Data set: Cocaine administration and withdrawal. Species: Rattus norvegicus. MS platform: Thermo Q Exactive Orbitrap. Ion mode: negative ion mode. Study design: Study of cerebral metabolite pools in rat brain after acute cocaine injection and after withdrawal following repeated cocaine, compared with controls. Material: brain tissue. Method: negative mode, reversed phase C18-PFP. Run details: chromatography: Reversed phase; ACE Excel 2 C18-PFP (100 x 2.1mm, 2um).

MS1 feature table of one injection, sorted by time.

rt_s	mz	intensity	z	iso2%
174	296.1	8.5e3	-	-
174	644.0	8.1e3	-	-
174	281.9	7.9e3	-	-
174	993.2	7.0e3	-	-
174	96.9	6.7e3	-	-
174	717.0	6.1e3	-	-
174	752.0	5.9e3	-	-
174	857.1	5.2e3	-	-
174	590.2	5.0e3	-	-
174	471.1	3.1e4	1	-
174	328.3	1.7e4	-	-
174	750.6	1.5e4	-	-
174	642.0	1.5e4	1	-
174	718.6	9.9e3	-	-
174	430.3	8.4e3	-	-
174	518.1	8.4e3	-	-
174	497.0	8.2e3	-	-
174	318.2	8.2e3	-	-
174	904.9	7.7e3	-	-
174	851.5	7.7e3	-	-
174	657.8	7.3e3	-	-
174	355.1	6.7e3	-	-
174	945.0	6.5e3	-	-
174	816.2	6.5e3	-	-
174	911.3	6.2e3	-	-
174	866.0	6.2e3	-	-
174	854.9	6.0e3	1	-
174	878.9	5.8e3	-	-
174	457.1	5.7e3	-	-
174	930.6	5.5e3	-	-
174	251.1	5.5e3	-	-
174	277.2	5.3e3	-	-
174	976.5	5.2e3	-	-
175	841.0	3.3e4	1	-
175	923.2	3.1e4	-	-
175	839.0	2.8e4	1	-
175	843.0	2.6e4	1	30
175	639.9	2.6e4	1	-
175	183.1	2.2e4	-	-
175	825.0	2.0e4	1	14
175	624.2	2.0e4	1	-
175	922.4	1.7e4	-	-
175	861.0	1.6e4	-	-
175	330.1	1.3e4	1	-
175	870.2	1.3e4	-	-
175	437.1	1.2e4	1	-
175	933.5	1.1e4	-	-
175	540.1	8.8e3	-	-
175	786.7	8.6e3	-	-
175	634.3	8.0e3	1	-
175	914.5	7.8e3	-	-
175	662.1	7.8e3	1	-
175	920.0	7.1e3	-	-
175	541.1	6.9e3	-	-
175	728.2	6.9e3	-	-
175	236.1	6.9e3	-	-
175	762.0	6.8e3	-	-
175	303.2	6.2e3	-	-
175	760.5	6.2e3	-	-
175	984.2	6.0e3	-	-
175	509.1	5.9e3	-	-
175	334.0	5.9e3	-	-
175	415.3	5.8e3	-	-
175	287.2	5.6e3	-	-
175	453.0	5.6e3	-	-
175	410.1	5.6e3	-	-
175	87.0	5.4e3	-	-
175	752.8	5.3e3	-	-
175	664.2	5.1e3	-	-
175	849.2	3.5e4	-	-
175	258.1	1.4e4	1	-
175	934.7	1.3e4	-	-
175	383.2	1.2e4	-	-
175	858.1	1.2e4	-	-
175	734.7	1.1e4	-	-
175	479.3	1.0e4	-	-
175	934.1	8.6e3	-	-
175	636.4	8.4e3	1	-
175	501.2	7.9e3	-	-
175	378.2	7.5e3	-	-
175	639.0	7.4e3	-	-
175	755.2	7.2e3	1	-
175	178.1	7.1e3	-	-
175	500.4	6.5e3	-	-
175	847.1	6.4e3	-	-
175	519.2	6.3e3	-	-
175	694.2	6.1e3	-	-
175	286.2	6.0e3	-	-
175	550.4	6.0e3	-	-
175	688.5	5.9e3	-	-
175	587.1	5.8e3	-	-
175	968.6	5.7e3	-	-
175	499.2	5.6e3	-	-
175	983.1	5.1e3	-	-
175	494.3	5.1e3	-	-
175	474.2	3.7e4	1	17
175	956.7	1.6e4	1	-
175	804.2	1.5e4	-	-
175	923.7	1.1e4	1	-
175	637.9	1.0e4	-	-
175	994.2	9.9e3	1	-
175	959.0	9.6e3	1	-
175	560.8	9.5e3	-	-
175	865.2	9.0e3	-	-
175	802.0	8.9e3	-	-
175	961.1	8.0e3	-	-
175	213.2	7.2e3	-	-
175	573.1	7.1e3	-	-
175	343.2	7.0e3	-	-
175	790.1	6.8e3	-	-
175	210.2	6.6e3	-	-
175	936.7	6.1e3	-	-
175	979.9	6.1e3	-	-
175	930.2	6.0e3	-	-
175	591.6	6.0e3	-	-
175	942.5	6.0e3	-	-
175	594.2	5.7e3	-	-
175	614.2	5.6e3	-	-
175	803.4	5.5e3	-	-
175	730.0	5.4e3	-	-
175	709.3	5.4e3	-	-
175	413.2	5.3e3	-	-
175	942.0	5.2e3	-	-
175	659.1	5.1e3	-	-
175	774.2	5.0e3	-	-
176	270.0	3.3e4	-	-
176	581.1	2.9e4	1	-
176	445.9	2.7e4	1	-
176	583.1	2.7e4	1	25
176	781.8	1.5e4	-	-
176	272.1	1.4e4	-	-
176	558.5	1.3e4	-	-
176	806.1	8.7e3	1	-
176	733.9	8.2e3	-	-
176	868.0	8.1e3	1	-
176	828.7	7.3e3	-	-
176	442.2	6.9e3	-	-
176	996.5	6.5e3	-	-
176	631.3	6.3e3	-	-
176	466.1	5.9e3	-	-
176	613.2	5.5e3	-	-
176	972.3	5.5e3	-	-
176	780.8	5.3e3	-	-
176	978.9	5.1e3	-	-
176	477.3	5.0e3	-	-
176	900.0	2.9e4	1	-
176	293.2	1.3e4	-	-
176	653.9	1.2e4	-	-
176	943.6	1.1e4	-	-
176	559.3	1.0e4	-	-
176	628.1	1.0e4	1	-
176	660.9	1.0e4	-	-
176	966.0	9.7e3	1	-
176	615.1	8.7e3	-	-
176	757.8	8.0e3	-	-
176	827.2	7.7e3	-	-
176	835.7	6.7e3	-	-
176	762.9	6.0e3	1	-
176	779.8	5.7e3	-	-
177	605.2	2.3e4	-	-
177	747.2	1.6e4	1	-
177	731.9	1.3e4	-	-
177	660.5	9.0e3	-	-
177	988.7	6.0e3	-	-
177	963.9	5.9e3	-	-
177	965.5	5.6e3	-	-
177	910.9	1.1e4	-	-
178	381.9	2.2e4	-	-
178	888.6	1.3e4	1	-
178	384.0	1.0e4	-	-
178	764.8	1.0e4	1	-
178	458.0	8.5e3	-	-
178	840.7	5.4e3	-	-
178	912.9	5.3e3	-	-
178	884.6	5.2e3	1	-
179	601.9	9.7e3	-	-
179	604.0	8.8e3	-	-
179	867.1	8.6e3	-	-
179	603.0	7.9e3	-	-
179	767.1	7.2e3	1	-
179	786.1	6.2e3	-	-
179	777.1	8.4e3	1	-
179	769.0	6.0e3	-	-
179	958.3	5.8e3	-	-
179	810.2	5.1e3	1	-
179	791.0	5.0e3	-	-
180	715.9	6.5e3	-	-
180	704.9	3.0e4	1	-
180	738.0	2.7e4	1	-
180	758.1	1.1e4	-	-
180	760.1	9.6e3	-	-
180	796.1	6.4e3	-	-
180	668.9	6.1e3	-	-
180	836.8	6.0e3	-	-
180	892.9	1.5e4	-	-
180	759.2	1.1e4	-	-
180	557.1	7.3e3	1	-
180	574.1	6.6e3	1	-
180	903.4	6.0e3	-	-
181	775.3	2.0e4	1	-
181	241.2	1.8e4	-	-
181	287.1	1.6e4	1	-
181	271.1	1.4e4	-	-
181	848.8	9.3e3	-	-
181	242.2	9.1e3	-	-
181	714.8	7.5e3	-	-
181	904.1	6.4e3	1	-
181	411.1	5.5e3	-	-
181	576.1	5.1e3	-	-
181	377.2	2.3e4	-	-
181	397.1	1.9e4	1	27
181	350.1	1.7e4	1	-
181	528.3	1.5e4	-	-
181	726.1	1.5e4	1	-
181	795.0	1.2e4	-	-
181	472.3	9.7e3	1	-
181	770.1	7.3e3	-	-
181	848.0	6.1e3	-	-
181	820.2	5.5e3	-	-
182	465.2	2.0e4	-	-
182	961.1	9.1e3	1	-
182	338.3	8.6e3	-	-
182	827.2	7.5e3	-	-
182	847.0	6.2e3	-	-
182	799.2	5.1e3	-	-
182	437.1	5.1e3	-	-
182	253.2	1.3e4	-	-
182	803.1	6.2e3	-	-
182	921.4	5.2e3	-	-
183	309.1	5.2e3	-	-
184	507.3	7.9e3	1	29
184	242.1	6.1e3	-	-
184	932.9	5.3e3	-	-
184	373.0	2.3e4	1	-
184	981.2	1.3e4	1	-
184	891.1	8.4e3	-	-
184	314.2	6.3e3	-	-
184	395.0	6.0e3	-	-
184	586.7	5.9e3	-	-
184	929.0	5.3e3	-	-
185	283.1	3.3e4	1	14
185	471.2	1.3e4	-	-
185	991.6	8.8e3	1	-
185	442.2	8.6e3	-	-
185	207.0	5.6e3	-	-
185	603.4	5.5e3	1	-
185	224.1	9.1e3	-	-
185	989.2	8.0e3	-	-
186	472.3	9.7e3	1	-
187	803.2	1.2e4	1	-
187	376.8	6.2e3	1	-
187	802.8	1.1e4	-	-
188	847.7	7.4e3	-	-
188	896.2	7.0e3	-	-
188	998.0	1.2e4	-	-
188	791.9	1.0e4	-	-
188	994.3	7.4e3	-	-
188	846.4	6.8e3	1	-
188	322.2	6.1e3	-	-
188	443.2	5.8e3	-	-
188	789.8	5.4e3	1	-
188	300.1	5.2e3	-	-
189	756.0	2.5e4	1	25
189	996.6	2.5e4	-	-
189	229.2	2.2e4	1	-
189	484.2	2.1e4	-	-
189	773.9	1.7e4	1	-
189	629.9	1.4e4	1	19
189	225.2	1.3e4	-	-
189	771.8	1.1e4	-	-
189	861.0	7.1e3	-	-
189	777.9	6.9e3	1	-
189	627.8	6.4e3	-	-
189	642.4	6.0e3	-	-
189	775.8	2.2e4	1	-
189	793.9	1.2e4	1	-
189	750.0	1.2e4	-	-
189	526.9	1.1e4	-	-
189	792.8	1.1e4	-	-
189	772.9	1.0e4	-	-
189	795.8	7.1e3	-	-
189	629.0	6.4e3	-	-
189	524.9	6.3e3	-	-
189	97.0	6.2e3	-	-
189	948.8	5.8e3	-	-
189	707.5	5.6e3	-	-
189	500.2	5.5e3	1	-
190	325.9	9.2e3	-	-
190	328.0	8.1e3	-	-
190	543.3	5.9e3	-	-
190	205.0	5.1e3	-	-
190	354.2	6.4e3	-	-
190	905.9	5.0e3	-	-
190	518.0	5.7e3	-	-
190	886.2	5.1e3	-	-
191	431.3	8.1e3	-	-
192	882.1	8.1e3	1	-
192	223.2	8.0e3	-	-
192	490.2	5.6e3	-	-
192	879.6	5.4e3	1	-
193	868.9	2.4e4	-	-
193	740.5	5.5e3	-	-
193	974.7	1.0e4	-	-
193	739.7	6.8e3	-	-
193	977.3	6.4e3	-	-
194	988.1	1.1e4	-	-
194	285.2	7.5e3	-	-
194	321.2	6.0e3	-	-
194	488.3	5.8e3	-	-
195	741.9	5.0e3	1	-
196	391.3	1.1e4	-	-
196	320.0	7.6e3	-	-
196	403.2	6.5e3	1	-
196	941.6	6.2e3	-	-
196	556.3	5.4e3	-	-
197	893.3	7.6e3	1	-
197	174.1	7.3e3	-	-
197	675.2	5.8e3	1	-
197	359.2	5.5e3	-	-
197	812.0	6.8e3	-	-
197	844.5	5.0e3	-	-
198	801.6	1.3e4	-	-
198	800.8	9.0e3	1	-
198	943.2	6.2e3	-	-
198	958.7	5.5e3	-	-
198	197.0	8.7e3	-	-
198	341.2	6.8e3	-	-
199	322.2	6.1e3	-	-
199	784.2	5.6e3	-	-
200	787.4	1.2e4	-	-
200	944.5	7.4e3	1	-
200	815.6	1.5e4	-	-
200	240.1	7.7e3	-	-
200	243.1	7.5e3	-	-
200	476.2	7.4e3	1	-
200	588.2	6.6e3	-	-
200	958.1	5.1e3	1	-
201	862.1	5.7e3	-	-
201	986.5	5.3e3	1	-
201	405.3	9.9e3	1	-
201	314.2	8.7e3	1	-
201	869.0	8.6e3	-	-
202	304.1	2.4e4	1	-
202	995.3	1.0e4	1	-
202	867.2	9.3e3	-	-
202	350.2	2.8e4	1	8
202	867.6	1.4e4	-	-
202	372.1	6.1e3	-	-
202	936.9	5.8e3	-	-
202	960.4	5.3e3	-	-
202	878.2	5.1e3	-	-
203	797.1	1.0e4	-	-
203	213.1	9.8e3	-	-
203	431.3	1.6e4	1	-
203	796.7	1.4e4	-	-
203	292.2	1.2e4	1	23
203	896.3	8.7e3	-	-
203	597.3	6.8e3	-	-
204	190.1	2.8e4	1	-
204	935.2	1.4e4	1	-
204	460.2	1.1e4	1	-
204	929.7	7.4e3	-	-
204	723.3	5.4e3	-	-
204	931.4	8.4e3	1	-
204	322.2	5.2e3	-	-
205	488.2	8.3e3	1	-
205	815.4	7.8e3	-	-
205	329.3	6.4e3	-	-
205	604.9	6.0e3	-	-
205	932.3	1.0e4	-	-
206	788.6	5.7e3	-	-
206	281.2	1.3e4	1	-
206	996.1	9.4e3	-	-
206	201.2	6.8e3	-	-
207	324.2	1.2e4	1	-
207	619.1	1.2e4	-	-
207	774.6	8.7e3	-	-
207	752.3	7.3e3	-	-
207	783.2	6.6e3	1	-
207	993.8	2.0e4	-	-
207	867.2	1.9e4	1	-
207	963.0	1.3e4	-	-
207	850.4	1.2e4	-	-
207	978.9	1.1e4	1	-
207	828.6	7.1e3	-	-
207	673.7	5.5e3	-	-
207	930.4	5.1e3	-	-
208	866.6	3.7e4	-	-
208	824.7	2.1e4	1	-
208	926.2	1.8e4	1	-
208	659.7	1.7e4	-	-
208	994.4	1.4e4	1	-
208	978.3	1.3e4	-	-
208	925.4	1.3e4	-	-
208	851.6	1.2e4	1	17
208	381.3	1.1e4	1	-
208	948.3	1.1e4	-	-
208	982.6	9.6e3	1	-
208	990.4	9.1e3	-	-
208	966.2	6.5e3	1	-
